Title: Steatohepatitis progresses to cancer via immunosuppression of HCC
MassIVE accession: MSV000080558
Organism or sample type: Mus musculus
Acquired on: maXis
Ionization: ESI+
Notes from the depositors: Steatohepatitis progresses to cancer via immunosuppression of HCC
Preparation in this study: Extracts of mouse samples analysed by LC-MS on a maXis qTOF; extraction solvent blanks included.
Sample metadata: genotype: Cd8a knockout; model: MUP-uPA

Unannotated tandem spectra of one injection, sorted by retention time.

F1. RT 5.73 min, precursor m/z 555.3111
(81.066, 1)
(85.028, 10)
(105.070, 2)
(119.086, 1)
(122.025, 2)
(130.085, 3)
(131.073, 6)
(144.102, 3)
(148.097, 2)
(157.098, 1)
(159.119, 1)
(161.136, 1)
(162.113, 1)
(163.148, 1)
(166.091, 3)
(175.135, 2)
(189.165, 3)
(204.183, 1)
(211.150, 2)
(215.041, 1)
(231.178, 2)
(243.143, 3)
(274.120, 3)
(333.206, 10)
(334.209, 2)
(355.264, 4)
(426.273, 1)
(454.301, 2)
(455.316, 6)
(520.346, 3)
(521.357, 1)
(538.356, 3)
(552.259, 1)
(553.290, 2)
(553.374, 2)
(555.310, 100)

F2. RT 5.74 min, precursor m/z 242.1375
(95.083, 4)
(96.084, 5)
(97.102, 5)
(128.061, 6)
(145.008, 5)
(147.115, 6)
(157.090, 4)
(160.066, 5)
(161.075, 5)
(163.017, 4)
(167.095, 7)
(168.085, 5)
(169.062, 8)
(169.093, 6)
(170.085, 11)
(171.080, 8)
(172.134, 6)
(173.136, 5)
(176.083, 5)
(183.088, 7)
(185.050, 7)
(187.030, 4)
(187.093, 6)
(191.099, 5)
(195.090, 5)
(198.067, 5)
(203.105, 5)
(204.046, 5)
(206.111, 8)
(215.122, 49)
(219.112, 5)
(224.127, 57)
(227.157, 6)
(229.090, 5)
(233.133, 100)
(242.137, 66)

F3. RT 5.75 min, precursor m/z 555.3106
(85.027, 4)
(119.087, 3)
(120.083, 3)
(122.029, 2)
(128.071, 1)
(130.087, 7)
(131.074, 7)
(133.103, 2)
(145.101, 2)
(149.135, 2)
(157.052, 2)
(161.137, 2)
(164.037, 2)
(166.088, 7)
(189.163, 3)
(192.104, 2)
(203.179, 3)
(215.039, 2)
(243.146, 2)
(274.111, 3)
(333.208, 7)
(338.250, 1)
(355.261, 3)
(357.282, 2)
(373.278, 1)
(378.265, 2)
(454.300, 1)
(455.314, 17)
(456.322, 5)
(473.319, 2)
(520.345, 3)
(521.344, 2)
(538.358, 2)
(552.252, 2)
(553.325, 2)
(555.310, 100)

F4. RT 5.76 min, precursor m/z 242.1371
(81.068, 13)
(95.082, 15)
(105.072, 10)
(107.091, 12)
(146.113, 13)
(158.103, 8)
(160.066, 12)
(173.006, 12)
(175.126, 13)
(177.051, 11)
(177.088, 9)
(181.088, 9)
(184.097, 35)
(185.046, 11)
(193.024, 14)
(199.070, 9)
(206.111, 13)
(206.161, 11)
(207.058, 10)
(209.050, 9)
(209.136, 9)
(211.118, 13)
(215.122, 23)
(223.108, 7)
(224.129, 69)
(230.036, 7)
(230.117, 11)
(230.141, 11)
(233.130, 100)
(235.042, 11)
(237.023, 10)
(242.138, 97)

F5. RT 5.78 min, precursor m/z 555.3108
(85.027, 4)
(105.071, 4)
(110.107, 5)
(119.086, 5)
(120.082, 9)
(122.026, 7)
(131.070, 5)
(135.118, 5)
(137.130, 4)
(148.099, 4)
(149.134, 3)
(164.036, 4)
(166.087, 9)
(183.069, 4)
(203.172, 3)
(243.143, 4)
(245.160, 4)
(253.198, 4)
(274.110, 6)
(337.257, 5)
(358.299, 6)
(366.223, 4)
(395.301, 4)
(426.263, 3)
(454.305, 7)
(455.315, 99)
(456.319, 26)
(457.328, 6)
(473.320, 6)
(474.337, 7)
(501.335, 3)
(520.343, 7)
(538.359, 7)
(539.352, 4)
(553.253, 4)
(555.312, 100)

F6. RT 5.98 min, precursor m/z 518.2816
(133.102, 8)
(159.034, 7)
(172.156, 7)
(175.153, 9)
(193.099, 6)
(215.012, 8)
(217.126, 7)
(233.189, 8)
(351.166, 10)
(384.334, 7)
(395.227, 17)
(397.901, 6)
(413.236, 64)
(415.237, 8)
(417.228, 8)
(431.189, 7)
(431.248, 80)
(432.249, 30)
(441.216, 7)
(449.186, 7)
(449.260, 84)
(450.256, 13)
(465.251, 10)
(467.270, 47)
(477.253, 9)
(493.238, 11)
(495.210, 9)
(495.261, 100)
(496.271, 31)
(502.288, 9)
(502.332, 6)
(514.218, 7)
(515.303, 28)
(515.371, 15)
(516.277, 9)
(516.369, 13)

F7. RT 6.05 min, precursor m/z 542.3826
(115.070, 4)
(117.069, 5)
(119.083, 4)
(138.128, 6)
(143.089, 4)
(149.136, 6)
(162.115, 9)
(163.117, 5)
(181.067, 4)
(187.149, 5)
(193.110, 5)
(210.147, 4)
(223.169, 5)
(234.184, 4)
(237.138, 4)
(249.173, 4)
(272.134, 4)
(275.153, 3)
(279.079, 3)
(295.233, 4)
(323.210, 4)
(407.216, 3)
(472.303, 3)
(489.302, 4)
(498.494, 8)
(504.360, 7)
(505.356, 4)
(506.327, 3)
(507.330, 4)
(507.499, 5)
(521.348, 3)
(524.373, 7)
(539.246, 7)
(540.279, 6)
(540.390, 4)
(542.387, 100)

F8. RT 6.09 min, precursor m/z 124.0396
(115.967, 2)
(124.040, 100)

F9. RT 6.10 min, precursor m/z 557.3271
(85.028, 7)
(105.073, 2)
(115.076, 2)
(122.027, 4)
(123.113, 2)
(130.080, 2)
(131.089, 2)
(135.116, 2)
(144.098, 3)
(164.038, 6)
(183.117, 3)
(194.122, 2)
(205.199, 3)
(209.082, 3)
(232.156, 2)
(242.140, 2)
(243.213, 2)
(274.113, 4)
(279.231, 2)
(307.199, 3)
(335.225, 16)
(343.266, 2)
(380.278, 2)
(428.285, 3)
(429.234, 2)
(447.246, 2)
(453.293, 2)
(457.276, 2)
(513.332, 3)
(538.340, 3)
(541.282, 2)
(554.334, 4)
(554.880, 2)
(555.289, 4)
(555.351, 4)
(557.326, 100)

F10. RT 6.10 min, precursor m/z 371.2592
(79.052, 28)
(95.036, 18)
(121.094, 27)
(145.111, 18)
(147.120, 64)
(149.132, 25)
(159.120, 46)
(161.133, 26)
(169.104, 33)
(175.151, 31)
(199.149, 54)
(201.154, 16)
(203.077, 16)
(213.166, 24)
(229.199, 28)
(235.147, 17)
(237.169, 16)
(244.177, 18)
(245.152, 22)
(255.178, 16)
(259.169, 16)
(261.184, 18)
(301.227, 19)
(308.217, 16)
(319.226, 31)
(335.234, 46)
(337.255, 27)
(342.747, 19)
(346.917, 17)
(353.253, 100)
(354.254, 32)
(355.263, 61)
(357.284, 57)
(369.223, 31)
(369.284, 90)
(371.254, 96)

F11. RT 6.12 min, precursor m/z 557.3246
(85.027, 5)
(130.086, 7)
(139.875, 2)
(144.101, 6)
(159.111, 2)
(164.039, 3)
(169.100, 3)
(173.134, 2)
(175.111, 2)
(182.081, 3)
(207.123, 2)
(210.125, 2)
(251.197, 2)
(274.115, 2)
(279.233, 6)
(287.132, 2)
(331.153, 2)
(335.227, 11)
(336.227, 2)
(346.149, 2)
(353.266, 2)
(358.214, 2)
(381.226, 2)
(449.261, 2)
(464.987, 2)
(503.330, 2)
(518.293, 2)
(518.347, 2)
(520.312, 2)
(525.229, 3)
(536.213, 2)
(539.328, 3)
(554.320, 2)
(554.377, 3)
(555.326, 4)
(557.327, 100)

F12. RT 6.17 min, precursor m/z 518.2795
(107.085, 4)
(119.083, 3)
(161.131, 4)
(181.123, 4)
(187.146, 4)
(213.170, 5)
(279.964, 4)
(325.149, 4)
(354.258, 4)
(355.270, 4)
(395.228, 23)
(396.233, 13)
(413.239, 58)
(414.239, 8)
(431.247, 53)
(432.247, 13)
(448.140, 3)
(448.240, 3)
(449.257, 36)
(450.264, 12)
(466.251, 4)
(467.266, 41)
(468.272, 14)
(469.269, 4)
(477.255, 4)
(485.267, 4)
(495.265, 100)
(496.266, 25)
(499.313, 3)
(513.278, 6)
(514.283, 4)
(515.284, 4)
(515.358, 7)
(516.286, 5)
(516.388, 4)
(518.286, 4)

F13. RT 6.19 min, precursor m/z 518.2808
(145.079, 4)
(161.137, 4)
(175.149, 5)
(223.156, 5)
(283.137, 4)
(315.152, 4)
(379.229, 4)
(395.227, 17)
(396.237, 6)
(403.296, 4)
(411.221, 6)
(412.225, 4)
(413.241, 40)
(414.247, 16)
(417.234, 4)
(431.246, 53)
(432.263, 12)
(433.263, 4)
(449.258, 47)
(450.256, 8)
(465.262, 7)
(467.269, 41)
(468.274, 11)
(471.274, 6)
(480.298, 6)
(486.350, 4)
(495.201, 5)
(495.264, 100)
(496.258, 18)
(497.264, 5)
(498.270, 6)
(500.327, 5)
(513.273, 5)
(515.345, 7)
(516.349, 5)
(516.388, 4)

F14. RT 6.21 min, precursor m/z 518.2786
(163.117, 5)
(199.168, 5)
(255.213, 5)
(261.156, 5)
(279.234, 6)
(303.087, 4)
(371.256, 5)
(373.197, 4)
(374.219, 4)
(395.227, 16)
(396.239, 6)
(413.239, 55)
(414.248, 7)
(431.250, 58)
(432.253, 14)
(447.259, 4)
(449.258, 34)
(450.261, 16)
(467.269, 40)
(468.268, 14)
(477.255, 7)
(485.241, 5)
(485.278, 5)
(495.202, 5)
(495.264, 100)
(496.271, 12)
(497.266, 11)
(499.298, 7)
(500.302, 6)
(502.251, 4)
(502.327, 5)
(515.312, 6)
(515.370, 16)
(516.292, 4)
(516.370, 6)
(516.391, 7)

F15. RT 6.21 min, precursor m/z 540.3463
(91.054, 4)
(117.073, 8)
(135.085, 5)
(142.027, 100)
(159.117, 5)
(173.134, 5)
(198.091, 5)
(203.184, 6)
(213.170, 7)
(215.126, 4)
(217.196, 5)
(221.118, 5)
(231.184, 5)
(260.155, 6)
(275.162, 4)
(279.236, 4)
(289.204, 7)
(322.209, 5)
(333.208, 6)
(355.266, 4)
(373.165, 5)
(399.326, 20)
(441.747, 4)
(447.302, 4)
(460.372, 5)
(487.331, 5)
(502.333, 9)
(503.293, 5)
(503.335, 4)
(505.324, 12)
(506.374, 4)
(519.332, 6)
(520.340, 6)
(537.324, 4)
(538.325, 6)
(538.684, 6)

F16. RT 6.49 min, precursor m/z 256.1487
(100.985, 9)
(105.069, 10)
(117.068, 8)
(139.011, 8)
(147.118, 8)
(157.060, 8)
(157.120, 7)
(159.116, 14)
(163.149, 8)
(167.094, 10)
(168.086, 9)
(172.088, 7)
(176.075, 8)
(177.083, 8)
(179.084, 10)
(183.084, 9)
(184.084, 8)
(185.811, 7)
(187.112, 10)
(190.095, 7)
(192.086, 7)
(200.068, 7)
(203.107, 12)
(206.113, 11)
(211.154, 7)
(215.121, 13)
(224.127, 72)
(225.054, 7)
(226.123, 10)
(231.174, 8)
(233.132, 100)
(235.128, 10)
(239.154, 9)
(245.139, 39)
(246.145, 9)
(254.140, 8)

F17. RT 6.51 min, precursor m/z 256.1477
(95.086, 7)
(111.987, 7)
(123.118, 8)
(134.112, 8)
(151.117, 8)
(157.074, 9)
(161.097, 7)
(167.020, 14)
(168.081, 7)
(181.085, 8)
(187.078, 7)
(187.158, 8)
(188.097, 10)
(197.090, 9)
(203.035, 8)
(213.164, 9)
(215.114, 9)
(224.126, 100)
(225.129, 17)
(233.094, 7)
(233.132, 59)
(236.132, 18)
(237.079, 7)
(242.136, 9)
(245.137, 12)
(247.123, 7)

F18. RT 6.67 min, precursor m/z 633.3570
(81.035, 2)
(85.026, 5)
(93.072, 2)
(117.070, 4)
(130.047, 2)
(130.086, 4)
(131.087, 3)
(140.070, 3)
(141.068, 2)
(144.102, 4)
(157.050, 2)
(157.103, 2)
(159.119, 4)
(169.106, 2)
(173.098, 2)
(177.091, 1)
(183.067, 3)
(215.044, 3)
(221.165, 1)
(237.148, 2)
(239.165, 2)
(270.289, 2)
(274.116, 5)
(317.257, 2)
(318.302, 17)
(335.215, 2)
(338.198, 2)
(357.285, 1)
(373.280, 2)
(411.254, 2)
(437.325, 1)
(441.321, 2)
(505.316, 1)
(553.250, 2)
(631.387, 3)
(633.358, 100)

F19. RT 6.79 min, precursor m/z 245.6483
(93.068, 15)
(95.084, 14)
(119.086, 13)
(123.037, 10)
(124.086, 11)
(131.087, 12)
(133.104, 10)
(135.051, 12)
(135.121, 13)
(137.059, 13)
(145.104, 10)
(148.128, 12)
(158.084, 12)
(170.079, 11)
(176.104, 21)
(178.097, 10)
(179.106, 12)
(182.109, 10)
(183.085, 10)
(186.131, 20)
(202.168, 12)
(207.117, 11)
(211.067, 13)
(211.103, 10)
(216.129, 33)
(225.136, 63)
(226.139, 32)
(233.134, 20)
(234.139, 100)
(236.130, 17)
(237.143, 23)
(239.096, 26)
(243.148, 22)

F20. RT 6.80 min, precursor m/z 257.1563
(81.070, 11)
(95.080, 9)
(107.085, 6)
(119.084, 7)
(137.055, 9)
(141.056, 7)
(147.118, 7)
(148.068, 6)
(157.076, 10)
(170.077, 7)
(171.081, 6)
(177.093, 8)
(184.095, 15)
(186.095, 7)
(191.101, 7)
(193.100, 6)
(197.107, 12)
(216.131, 19)
(225.136, 100)
(234.139, 91)
(235.153, 9)
(237.143, 16)
(239.103, 6)
(243.148, 18)
(246.151, 42)
(249.104, 6)
(255.156, 6)

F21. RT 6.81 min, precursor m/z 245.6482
(81.066, 7)
(83.089, 10)
(93.070, 7)
(95.086, 9)
(96.086, 7)
(107.082, 20)
(110.040, 8)
(124.086, 20)
(131.086, 18)
(134.103, 10)
(135.053, 14)
(161.133, 14)
(173.135, 10)
(177.087, 15)
(188.116, 8)
(204.116, 8)
(216.132, 15)
(217.132, 10)
(225.135, 100)
(225.934, 8)
(227.202, 12)
(233.985, 14)
(234.139, 99)
(235.148, 8)
(235.805, 9)
(237.146, 29)
(239.097, 9)
(243.139, 27)
(244.139, 8)

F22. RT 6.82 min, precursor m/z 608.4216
(133.102, 2)
(147.118, 3)
(163.150, 4)
(175.151, 2)
(195.140, 4)
(215.182, 2)
(221.154, 2)
(247.170, 2)
(249.187, 3)
(261.187, 3)
(275.201, 3)
(339.269, 2)
(357.281, 73)
(358.286, 23)
(359.289, 2)
(394.266, 3)
(395.232, 11)
(396.228, 3)
(412.280, 4)
(412.778, 2)
(413.239, 23)
(414.243, 9)
(431.248, 31)
(432.251, 5)
(447.244, 3)
(449.259, 35)
(450.260, 10)
(451.258, 3)
(467.271, 17)
(468.271, 4)
(599.416, 12)
(599.919, 10)
(608.421, 100)

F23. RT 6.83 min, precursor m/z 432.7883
(107.086, 3)
(119.086, 3)
(121.102, 5)
(147.118, 4)
(149.131, 4)
(161.135, 6)
(201.167, 3)
(215.181, 6)
(247.177, 5)
(249.184, 3)
(261.190, 6)
(357.283, 78)
(358.285, 30)
(394.266, 15)
(394.766, 5)
(395.225, 12)
(396.235, 5)
(403.273, 28)
(403.773, 17)
(404.270, 5)
(405.767, 3)
(412.276, 100)
(412.776, 50)
(413.239, 46)
(413.277, 22)
(414.242, 10)
(414.322, 5)
(421.282, 90)
(421.782, 35)
(422.276, 6)
(423.275, 6)
(431.249, 65)

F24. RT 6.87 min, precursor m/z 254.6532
(81.066, 8)
(86.080, 9)
(93.070, 13)
(95.085, 11)
(105.069, 7)
(121.102, 10)
(139.058, 10)
(144.059, 7)
(158.082, 8)
(163.153, 9)
(170.080, 13)
(178.095, 9)
(184.096, 13)
(186.104, 7)
(197.103, 14)
(207.127, 12)
(216.129, 17)
(217.019, 6)
(225.135, 96)
(225.167, 8)
(233.134, 27)
(234.139, 100)
(237.087, 8)
(237.143, 13)
(243.146, 52)
(245.824, 7)
(246.148, 24)
(249.156, 7)

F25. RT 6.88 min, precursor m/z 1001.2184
(197.134, 5)
(357.281, 88)
(358.287, 22)
(373.265, 5)
(412.275, 6)
(412.776, 6)
(421.276, 5)
(429.233, 5)
(431.249, 15)
(447.247, 5)
(449.260, 33)
(450.254, 7)
(467.264, 7)
(468.279, 5)
(590.405, 8)
(599.421, 8)
(599.914, 8)
(607.380, 11)
(607.915, 13)
(608.346, 6)
(608.422, 100)
(608.922, 53)
(609.365, 9)
(609.420, 38)
(609.930, 8)
(610.301, 5)
(610.406, 8)
(804.573, 37)
(805.064, 60)
(805.571, 26)
(806.079, 6)
(806.537, 6)
(806.571, 7)
(823.544, 32)
(824.550, 16)
(825.536, 5)

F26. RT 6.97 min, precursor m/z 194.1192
(90.056, 7)
(98.070, 3)
(107.049, 9)
(120.079, 6)
(131.002, 7)
(135.053, 17)
(136.051, 6)
(136.982, 9)
(141.028, 6)
(167.075, 6)
(169.049, 7)
(194.122, 100)

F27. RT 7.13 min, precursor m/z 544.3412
(99.080, 4)
(125.002, 6)
(184.075, 100)
(185.077, 5)
(251.202, 3)
(488.361, 3)
(498.488, 4)
(507.208, 3)
(507.988, 4)
(541.313, 4)
(542.335, 10)
(544.340, 55)

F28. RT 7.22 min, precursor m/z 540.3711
(120.080, 28)
(121.104, 10)
(158.102, 9)
(161.132, 15)
(166.089, 31)
(171.121, 15)
(177.128, 15)
(184.075, 100)
(187.150, 14)
(194.158, 9)
(203.178, 11)
(205.119, 12)
(213.169, 9)
(215.184, 14)
(227.180, 10)
(239.186, 12)
(245.190, 9)
(262.235, 9)
(275.199, 10)
(297.224, 15)
(322.264, 9)
(339.273, 43)
(340.279, 15)
(403.249, 10)
(438.229, 10)
(504.342, 92)
(505.356, 25)
(506.360, 14)
(519.392, 9)
(521.358, 10)
(522.355, 67)
(523.360, 16)
(537.325, 9)
(537.362, 15)
(538.312, 16)
(540.366, 10)

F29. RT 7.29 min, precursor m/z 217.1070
(121.101, 10)
(131.002, 8)
(137.133, 7)
(166.049, 11)
(174.952, 6)
(197.123, 12)
(217.106, 100)

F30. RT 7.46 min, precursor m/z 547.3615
(97.010, 3)
(116.069, 15)
(124.999, 4)
(153.095, 4)
(168.068, 4)
(171.079, 4)
(184.047, 4)
(184.074, 100)
(184.117, 4)
(185.130, 4)
(203.109, 5)
(228.095, 4)
(238.018, 5)
(254.010, 4)
(255.097, 4)
(256.100, 3)
(270.277, 3)
(329.273, 4)
(373.262, 6)
(399.230, 5)
(410.290, 4)
(454.208, 5)
(455.381, 4)
(484.233, 4)
(489.719, 4)
(491.326, 4)
(495.306, 6)
(508.171, 4)
(509.298, 4)
(513.364, 4)
(531.228, 4)
(531.350, 3)
(544.361, 4)
(545.263, 4)
(545.353, 24)
(547.363, 81)

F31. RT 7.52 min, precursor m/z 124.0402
(78.033, 3)
(124.040, 100)

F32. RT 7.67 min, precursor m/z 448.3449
(81.071, 9)
(85.025, 13)
(86.032, 9)
(91.036, 8)
(104.053, 10)
(105.081, 14)
(119.094, 10)
(123.116, 9)
(127.059, 10)
(129.069, 9)
(150.060, 11)
(161.135, 9)
(163.149, 8)
(165.090, 14)
(178.947, 10)
(184.074, 9)
(191.838, 11)
(203.110, 9)
(210.187, 9)
(223.152, 10)
(262.202, 10)
(275.072, 12)
(297.195, 9)
(307.188, 11)
(326.170, 9)
(366.269, 11)
(386.922, 9)
(389.251, 17)
(402.322, 9)
(407.322, 11)
(410.256, 12)
(429.304, 12)
(439.254, 10)
(445.733, 10)
(446.347, 17)
(448.344, 100)

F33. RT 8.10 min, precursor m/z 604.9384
(81.068, 23)
(140.069, 20)
(149.138, 17)
(189.165, 24)
(195.134, 37)
(229.158, 25)
(229.204, 21)
(263.203, 36)
(275.168, 22)
(277.218, 30)
(315.141, 25)
(323.182, 21)
(351.184, 24)
(357.277, 24)
(359.298, 85)
(361.310, 17)
(398.243, 29)
(415.257, 63)
(416.250, 17)
(433.267, 72)
(438.734, 16)
(451.277, 18)
(458.345, 16)
(557.413, 28)
(557.916, 27)
(558.434, 31)
(563.294, 17)
(571.464, 16)
(587.429, 28)
(588.446, 19)
(589.357, 16)
(601.404, 61)
(602.377, 19)
(602.417, 27)
(603.365, 52)
(603.424, 100)

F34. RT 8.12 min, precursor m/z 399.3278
(85.027, 16)
(95.087, 15)
(96.084, 11)
(109.104, 25)
(119.083, 16)
(135.116, 13)
(136.128, 11)
(145.101, 12)
(149.136, 15)
(159.117, 12)
(162.136, 16)
(163.152, 16)
(177.168, 17)
(180.186, 11)
(185.133, 10)
(188.160, 11)
(189.162, 12)
(203.180, 13)
(215.180, 11)
(216.186, 12)
(217.193, 27)
(224.953, 12)
(229.163, 12)
(241.253, 11)
(249.186, 12)
(257.223, 17)
(289.218, 18)
(296.310, 11)
(323.276, 43)
(336.719, 11)
(341.276, 10)
(359.298, 100)
(360.296, 24)
(362.243, 10)
(397.323, 12)
(399.333, 87)

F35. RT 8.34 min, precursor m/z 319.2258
(79.054, 8)
(86.097, 7)
(93.071, 8)
(103.050, 10)
(107.087, 8)
(113.099, 6)
(147.038, 11)
(159.094, 9)
(165.043, 8)
(167.021, 7)
(184.053, 6)
(197.141, 10)
(217.077, 7)
(247.048, 6)
(256.159, 7)
(264.124, 6)
(275.053, 6)
(290.159, 14)
(292.927, 8)
(297.174, 8)
(315.144, 6)
(317.208, 8)
(317.327, 5)
(319.227, 100)

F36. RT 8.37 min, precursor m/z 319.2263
(96.092, 6)
(107.087, 10)
(124.997, 9)
(128.106, 9)
(131.004, 9)
(155.098, 11)
(161.134, 7)
(165.038, 8)
(179.026, 9)
(184.051, 37)
(185.136, 7)
(192.146, 7)
(199.149, 8)
(203.060, 8)
(205.166, 22)
(217.073, 9)
(228.114, 9)
(229.038, 8)
(241.112, 7)
(242.135, 11)
(261.102, 9)
(263.218, 8)
(274.174, 8)
(275.205, 9)
(277.225, 8)
(283.173, 10)
(283.291, 6)
(290.208, 6)
(295.099, 6)
(297.143, 9)
(302.207, 10)
(302.239, 6)
(303.262, 7)
(307.218, 9)
(315.155, 5)
(319.223, 100)

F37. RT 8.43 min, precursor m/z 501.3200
(117.072, 8)
(120.085, 3)
(126.128, 3)
(171.122, 3)
(209.120, 3)
(209.172, 4)
(210.119, 3)
(215.142, 5)
(221.154, 3)
(230.207, 4)
(242.294, 4)
(266.182, 5)
(327.288, 11)
(328.290, 5)
(333.083, 3)
(358.189, 4)
(363.179, 3)
(363.257, 3)
(396.323, 4)
(415.474, 3)
(428.230, 5)
(439.194, 3)
(439.334, 7)
(455.242, 3)
(461.272, 5)
(462.237, 3)
(481.288, 5)
(482.297, 5)
(483.283, 3)
(484.303, 3)
(490.849, 4)
(498.376, 5)
(499.299, 6)
(499.340, 10)
(499.382, 8)
(501.322, 100)

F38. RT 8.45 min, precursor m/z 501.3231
(84.106, 4)
(123.121, 4)
(140.070, 4)
(143.083, 4)
(147.118, 7)
(155.092, 5)
(159.037, 5)
(170.079, 4)
(173.095, 5)
(175.117, 6)
(233.096, 4)
(249.155, 4)
(259.163, 4)
(261.144, 12)
(263.208, 5)
(265.210, 4)
(271.119, 5)
(317.001, 4)
(317.226, 4)
(319.078, 4)
(327.281, 5)
(332.138, 4)
(335.293, 4)
(385.264, 4)
(386.265, 4)
(392.752, 5)
(459.761, 4)
(461.273, 5)
(480.365, 4)
(481.281, 4)
(481.376, 4)
(482.373, 4)
(498.432, 4)
(499.268, 5)
(499.343, 19)
(501.322, 100)

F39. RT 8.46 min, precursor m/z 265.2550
(83.084, 8)
(86.097, 9)
(87.043, 7)
(93.069, 16)
(95.050, 7)
(97.100, 19)
(107.085, 7)
(109.100, 7)
(110.109, 6)
(111.113, 9)
(123.118, 12)
(133.964, 6)
(135.051, 9)
(135.078, 13)
(135.114, 12)
(149.133, 10)
(151.149, 9)
(153.172, 9)
(163.148, 9)
(177.165, 11)
(181.196, 9)
(191.185, 6)
(193.194, 9)
(203.064, 8)
(206.003, 10)
(219.163, 10)
(227.095, 10)
(235.048, 10)
(247.219, 9)
(247.241, 10)
(247.267, 8)
(249.201, 8)
(259.087, 8)
(265.254, 100)

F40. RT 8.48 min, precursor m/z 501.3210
(89.044, 3)
(106.065, 3)
(119.085, 5)
(120.965, 3)
(123.082, 3)
(126.025, 3)
(135.113, 4)
(145.077, 4)
(173.096, 3)
(186.084, 3)
(202.114, 3)
(206.132, 3)
(214.141, 3)
(225.194, 4)
(247.082, 3)
(251.185, 3)
(257.155, 3)
(287.273, 4)
(302.688, 3)
(310.208, 3)
(327.291, 18)
(339.238, 3)
(340.225, 3)
(341.363, 3)
(373.703, 3)
(455.309, 3)
(461.262, 5)
(462.271, 3)
(481.331, 4)
(481.373, 5)
(485.359, 4)
(486.349, 3)
(499.178, 3)
(499.332, 12)
(499.393, 10)
(501.320, 100)
